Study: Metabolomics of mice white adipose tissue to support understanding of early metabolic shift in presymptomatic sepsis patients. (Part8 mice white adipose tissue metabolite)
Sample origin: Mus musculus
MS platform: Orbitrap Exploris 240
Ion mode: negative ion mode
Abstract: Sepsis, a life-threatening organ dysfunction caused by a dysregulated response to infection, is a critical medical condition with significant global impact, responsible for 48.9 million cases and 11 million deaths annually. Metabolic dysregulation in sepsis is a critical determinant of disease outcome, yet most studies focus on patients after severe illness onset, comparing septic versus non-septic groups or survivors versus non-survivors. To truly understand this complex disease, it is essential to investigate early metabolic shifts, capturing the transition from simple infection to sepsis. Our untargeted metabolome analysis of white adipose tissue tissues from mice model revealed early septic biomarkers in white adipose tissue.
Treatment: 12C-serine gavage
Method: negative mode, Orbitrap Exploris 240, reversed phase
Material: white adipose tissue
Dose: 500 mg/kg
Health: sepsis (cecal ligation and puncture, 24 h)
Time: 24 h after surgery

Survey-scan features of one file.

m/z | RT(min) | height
473.996 | 8.04 | 5.9e4
410.812 | 8.04 | 4.0e4
171.886 | 8.04 | 3.5e4
463.889 | 8.04 | 2.7e4
194.082 | 8.05 | 8.7e4
278.890 | 8.05 | 4.4e4
690.750 | 8.05 | 3.9e4
403.849 | 8.05 | 3.4e4
538.801 | 8.05 | 3.4e4
611.717 | 8.05 | 3.2e4
189.940 | 8.06 | 3.1e4
216.883 | 8.07 | 8.5e4
502.224 | 8.07 | 7.3e4
557.813 | 8.07 | 3.1e4
159.887 | 8.07 | 2.7e4
822.727 | 8.07 | 2.6e4
548.798 | 8.08 | 6.2e4
487.994 | 8.08 | 4.9e4
309.857 | 8.08 | 4.0e4
616.768 | 8.08 | 3.9e4
654.805 | 8.08 | 3.1e4
778.713 | 8.08 | 3.0e4
174.951 | 8.08 | 2.6e4
435.206 | 8.09 | 6.1e4
407.879 | 8.09 | 3.2e4
482.166 | 8.11 | 6.3e4
601.323 | 8.11 | 6.3e4
505.172 | 8.11 | 3.8e4
484.163 | 8.11 | 3.7e4
402.867 | 8.11 | 3.6e4
406.862 | 8.11 | 3.2e4
302.874 | 8.11 | 3.0e4
362.049 | 8.12 | 1.2e5
492.195 | 8.12 | 1.1e5
382.012 | 8.12 | 1.0e5
369.986 | 8.12 | 8.3e4
380.922 | 8.12 | 3.5e4
295.882 | 8.12 | 3.4e4
338.873 | 8.12 | 3.4e4
306.908 | 8.12 | 3.1e4
290.890 | 8.12 | 2.7e4
227.165 | 8.13 | 1.1e5
394.085 | 8.13 | 8.4e4
346.054 | 8.13 | 6.2e4
617.768 | 8.13 | 4.1e4
336.026 | 8.13 | 3.7e4
384.874 | 8.13 | 3.1e4
687.757 | 8.13 | 3.1e4
606.788 | 8.13 | 2.9e4
678.798 | 8.13 | 2.9e4
457.312 | 8.14 | 1.3e5
471.838 | 8.14 | 7.2e4
544.819 | 8.14 | 4.6e4
261.900 | 8.14 | 3.3e4
515.201 | 8.14 | 3.2e4
192.890 | 8.14 | 2.6e4
620.764 | 8.15 | 1.1e5
533.774 | 8.15 | 8.8e4
194.924 | 8.15 | 6.0e4
768.695 | 8.15 | 2.8e4
102.933 | 8.16 | 7.5e4
508.874 | 8.16 | 4.8e4
464.803 | 8.16 | 4.5e4
288.937 | 8.16 | 3.1e4
320.834 | 8.16 | 2.7e4
181.907 | 8.16 | 2.6e4
530.792 | 8.17 | 4.5e4
539.825 | 8.17 | 3.4e4
285.853 | 8.17 | 3.1e4
481.793 | 8.17 | 2.8e4
274.960 | 8.17 | 2.7e4
216.864 | 8.18 | 6.7e4
200.859 | 8.18 | 5.0e4
175.962 | 8.18 | 4.3e4
271.874 | 8.18 | 3.9e4
131.944 | 8.18 | 3.3e4
414.851 | 8.18 | 3.2e4
124.891 | 8.18 | 3.0e4
673.742 | 8.18 | 2.8e4
462.878 | 8.19 | 1.2e5
190.888 | 8.19 | 5.5e4
343.893 | 8.19 | 4.4e4
541.824 | 8.19 | 4.0e4
251.938 | 8.19 | 3.3e4
159.008 | 8.19 | 3.0e4
102.934 | 8.20 | 7.4e4
294.880 | 8.20 | 4.5e4
189.932 | 8.22 | 1.0e5
219.951 | 8.22 | 9.6e4
180.906 | 8.22 | 7.5e4
242.082 | 8.22 | 5.6e4
348.839 | 8.22 | 3.7e4
667.704 | 8.22 | 3.0e4
532.789 | 8.22 | 2.9e4
330.899 | 8.22 | 2.9e4
295.137 | 8.23 | 5.5e4
519.778 | 8.23 | 4.2e4
394.817 | 8.23 | 3.8e4
494.814 | 8.23 | 2.8e4
670.780 | 8.24 | 8.6e4
271.893 | 8.24 | 7.6e4
133.904 | 8.24 | 4.0e4
314.848 | 8.24 | 3.5e4
165.894 | 8.24 | 2.9e4
542.822 | 8.25 | 9.4e4
488.829 | 8.25 | 7.6e4
191.860 | 8.25 | 6.2e4
604.792 | 8.25 | 5.4e4
349.903 | 8.25 | 5.1e4
126.905 | 8.25 | 4.1e4
209.919 | 8.25 | 4.0e4
214.880 | 8.25 | 4.0e4
327.906 | 8.25 | 3.8e4
112.988 | 8.25 | 3.7e4
778.711 | 8.25 | 3.2e4
766.695 | 8.25 | 3.2e4
598.779 | 8.25 | 2.8e4
223.951 | 8.25 | 2.8e4
189.889 | 8.25 | 2.6e4
226.966 | 8.26 | 8.5e4
131.951 | 8.26 | 7.9e4
439.888 | 8.26 | 5.8e4
126.874 | 8.26 | 4.2e4
127.942 | 8.26 | 3.8e4
556.817 | 8.26 | 3.5e4
437.222 | 8.26 | 3.1e4
174.951 | 8.26 | 2.9e4
515.823 | 8.26 | 2.8e4
233.890 | 8.26 | 2.7e4
612.806 | 8.26 | 2.6e4
179.903 | 8.26 | 2.6e4
328.904 | 8.27 | 9.3e4
171.886 | 8.27 | 3.6e4
117.000 | 8.27 | 3.3e4
477.778 | 8.27 | 3.1e4
220.896 | 8.28 | 1.0e5
525.989 | 8.28 | 6.5e4
530.792 | 8.28 | 4.3e4
94.917 | 8.28 | 3.7e4
318.872 | 8.28 | 3.4e4
330.827 | 8.28 | 3.3e4
262.858 | 8.28 | 3.3e4
102.957 | 8.28 | 3.3e4
186.934 | 8.28 | 3.2e4
518.831 | 8.28 | 2.7e4
521.774 | 8.29 | 1.2e5
456.006 | 8.29 | 9.3e4
396.891 | 8.29 | 8.5e4
678.797 | 8.29 | 3.5e4
141.868 | 8.29 | 3.4e4
240.855 | 8.29 | 3.0e4
216.870 | 8.29 | 3.0e4
748.725 | 8.29 | 3.0e4
219.950 | 8.30 | 8.1e4
205.014 | 8.30 | 6.3e4
622.761 | 8.30 | 6.0e4
175.960 | 8.30 | 4.2e4
256.921 | 8.30 | 3.5e4
152.978 | 8.30 | 3.1e4
592.836 | 8.31 | 8.3e4
384.935 | 8.31 | 5.8e4
517.779 | 8.31 | 4.2e4
141.936 | 8.31 | 3.5e4
305.910 | 8.31 | 3.0e4
193.997 | 8.31 | 2.7e4
173.909 | 8.33 | 9.0e4
440.886 | 8.33 | 7.1e4
398.887 | 8.33 | 3.0e4
146.931 | 8.34 | 6.3e4
289.895 | 8.34 | 4.7e4
489.825 | 8.34 | 4.5e4
538.800 | 8.34 | 3.3e4
328.891 | 8.34 | 2.6e4
554.720 | 8.35 | 7.2e4
353.849 | 8.35 | 6.8e4
363.882 | 8.35 | 2.9e4
443.831 | 8.36 | 1.2e5
624.707 | 8.36 | 5.0e4
343.212 | 8.36 | 4.9e4
159.008 | 8.36 | 3.8e4
573.789 | 8.36 | 3.8e4
464.879 | 8.36 | 3.2e4
344.864 | 8.36 | 2.6e4
145.925 | 8.36 | 2.6e4
466.816 | 8.37 | 8.0e4
102.934 | 8.37 | 7.4e4
275.906 | 8.37 | 7.1e4
325.833 | 8.37 | 6.4e4
505.801 | 8.37 | 4.7e4
324.908 | 8.37 | 3.7e4
582.881 | 8.37 | 2.9e4
666.842 | 8.37 | 2.8e4
483.792 | 8.37 | 2.7e4
402.851 | 8.37 | 2.6e4
271.929 | 8.38 | 8.1e4
178.911 | 8.38 | 7.0e4
206.855 | 8.38 | 6.7e4
324.835 | 8.38 | 5.2e4
294.954 | 8.38 | 4.8e4
621.766 | 8.38 | 3.1e4
